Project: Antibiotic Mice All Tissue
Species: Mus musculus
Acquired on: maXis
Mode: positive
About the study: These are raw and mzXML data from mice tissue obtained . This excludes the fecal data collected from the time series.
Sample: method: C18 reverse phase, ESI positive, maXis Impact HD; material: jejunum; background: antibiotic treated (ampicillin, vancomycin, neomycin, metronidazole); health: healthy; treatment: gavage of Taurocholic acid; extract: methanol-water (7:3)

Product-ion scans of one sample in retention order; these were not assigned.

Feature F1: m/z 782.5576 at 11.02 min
peak_mz: [724.5687, 644.5269, 577.4847, 575.5027, 559.4995, 558.4697, 375.0936, 346.2633, 280.8362, 248.9704, 185.0753, 184.0700, 146.9819, 135.0201, 86.0940]
i: [51, 54, 45, 55, 61, 82, 37, 44, 52, 36, 106, 999, 134, 40, 38]

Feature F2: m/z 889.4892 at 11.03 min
peak_mz: [889.4886, 831.5525, 770.4726, 769.4655, 649.5060, 507.2289, 506.2294, 505.2290, 489.2174, 488.2133, 487.2086, 425.2566, 385.2570, 383.0544, 195.1102, 169.1005]
i: [395, 44, 41, 44, 42, 65, 207, 999, 43, 63, 196, 88, 45, 51, 43, 43]

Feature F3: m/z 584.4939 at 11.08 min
peak_mz: [584.4907, 474.3052, 418.2497, 362.1448, 180.8986, 165.9197, 164.9182, 159.0334, 142.9345, 136.1230]
i: [999, 100, 71, 30, 34, 33, 204, 33, 69, 42]

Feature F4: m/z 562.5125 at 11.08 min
peak_mz: [283.2747, 282.2797, 266.2711, 265.2666, 264.2660, 252.2615]
i: [48, 85, 33, 170, 999, 111]

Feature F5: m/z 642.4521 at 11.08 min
peak_mz: [586.4869, 585.5027, 585.4144, 584.4987, 448.2847, 222.8771, 164.9195, 82.9412]
i: [63, 390, 57, 999, 60, 75, 92, 107]

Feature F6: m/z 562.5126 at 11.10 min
peak_mz: [283.2875, 282.2778, 266.2537, 265.2719, 264.2650, 252.2652, 142.9339]
i: [33, 221, 32, 136, 999, 194, 40]

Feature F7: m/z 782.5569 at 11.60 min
peak_mz: [780.5424, 780.5009, 597.4690, 519.4312, 296.0197, 282.9679, 186.0770, 184.0733, 184.0375, 146.9866]
i: [116, 69, 157, 54, 53, 67, 55, 999, 55, 56]

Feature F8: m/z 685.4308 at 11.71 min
peak_mz: [685.4243, 614.4784, 613.4548, 609.4752, 339.1744, 134.9991]
i: [999, 48, 43, 47, 42, 89]

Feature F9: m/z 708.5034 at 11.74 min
peak_mz: [665.4550, 664.4497, 663.4476, 641.5130, 640.4917, 639.4883, 610.3856, 609.3911, 608.3906, 607.3858, 553.3283, 553.2803, 552.3311, 551.3261, 551.2177, 496.2643, 495.2594, 439.1953]
i: [134, 348, 760, 54, 184, 334, 41, 108, 366, 999, 138, 32, 206, 728, 34, 112, 392, 76]

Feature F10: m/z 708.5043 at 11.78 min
peak_mz: [665.4563, 664.4495, 663.4484, 640.4944, 639.4899, 609.3942, 608.3879, 607.3849, 553.3246, 552.3272, 551.3230, 496.2645, 495.2617, 439.1978]
i: [90, 320, 705, 44, 114, 72, 442, 999, 64, 376, 993, 181, 688, 74]

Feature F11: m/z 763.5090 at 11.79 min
peak_mz: [640.5042, 639.4947, 621.4706, 607.3892, 343.1704, 337.2653, 184.0718, 164.0129, 120.9636, 102.1291, 102.0707, 101.0691, 100.9742, 100.0836, 97.0744]
i: [101, 131, 33, 30, 32, 36, 175, 32, 52, 76, 70, 999, 33, 32, 39]

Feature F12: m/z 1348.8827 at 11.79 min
peak_mz: [687.4333, 686.4343, 686.3686, 685.4276]
i: [142, 425, 38, 999]

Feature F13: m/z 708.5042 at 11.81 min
peak_mz: [708.5076, 665.4487, 664.4481, 663.4479, 663.3569, 639.4897, 609.3915, 608.3909, 607.3865, 553.3320, 552.3268, 551.3257, 497.2662, 496.2655, 495.2615, 439.2014]
i: [31, 72, 274, 720, 40, 84, 60, 359, 999, 51, 368, 960, 37, 129, 635, 80]

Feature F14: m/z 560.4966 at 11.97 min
peak_mz: [560.4935, 511.3552, 437.1944, 264.2669, 252.2590]
i: [999, 36, 44, 60, 33]

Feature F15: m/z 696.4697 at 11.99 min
peak_mz: [654.3168, 653.3227, 561.5019, 561.4349, 560.4958, 560.4229, 370.1400]
i: [136, 137, 419, 49, 999, 55, 57]

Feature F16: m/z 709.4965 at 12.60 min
peak_mz: [663.4635, 643.5080, 642.5096, 641.5035, 607.3851, 552.3275, 551.3232, 495.2534, 339.2872, 284.2681, 205.1205, 152.0859, 109.0976]
i: [98, 108, 444, 999, 117, 57, 231, 63, 68, 51, 46, 44, 73]

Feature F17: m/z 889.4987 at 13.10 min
peak_mz: [889.4977, 887.4774, 871.4924, 754.5317, 525.3140, 509.2021, 507.2401, 506.2252, 505.2279, 505.1704, 487.2502, 487.2174, 407.2577, 387.2876, 385.2789, 299.1411, 247.1576, 237.1652, 207.9945, 195.0000, 186.0161, 95.0878]
i: [455, 217, 56, 62, 55, 70, 152, 277, 999, 54, 85, 133, 62, 52, 98, 60, 55, 56, 59, 66, 57, 53]

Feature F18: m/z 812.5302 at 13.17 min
peak_mz: [810.6202, 810.5789, 628.5382, 627.5264, 341.3055, 207.9969, 185.0772, 184.0729]
i: [33, 33, 61, 79, 41, 155, 105, 999]

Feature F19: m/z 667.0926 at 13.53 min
peak_mz: [623.0521, 623.0215, 622.0312, 621.7984, 589.9853, 567.8726, 556.3099, 523.2270, 522.8541, 515.3386, 487.7412, 480.0196, 445.5280, 422.9300, 266.9121, 243.1218, 140.0750, 85.0799]
i: [102, 81, 999, 72, 55, 90, 77, 64, 59, 56, 80, 55, 55, 59, 65, 103, 56, 57]

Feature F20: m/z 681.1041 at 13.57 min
peak_mz: [638.3443, 623.0231, 622.0261, 524.1623, 501.7744, 474.2137, 467.8557, 396.8901, 368.1825, 366.8834, 261.1159, 258.1077, 240.1236, 216.1362, 216.0920, 201.0936, 201.0743, 199.1819, 147.1218, 129.0972, 120.0834, 112.1189]
i: [46, 116, 999, 68, 40, 43, 43, 51, 51, 47, 42, 42, 40, 40, 43, 41, 56, 41, 40, 114, 44, 48]

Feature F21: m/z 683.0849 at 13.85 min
peak_mz: [674.2001, 647.6452, 624.0396, 623.0303, 622.0282, 540.0257, 494.8320, 479.3212, 404.8017, 152.0714, 130.8302]
i: [41, 33, 101, 144, 999, 38, 38, 37, 36, 39, 35]
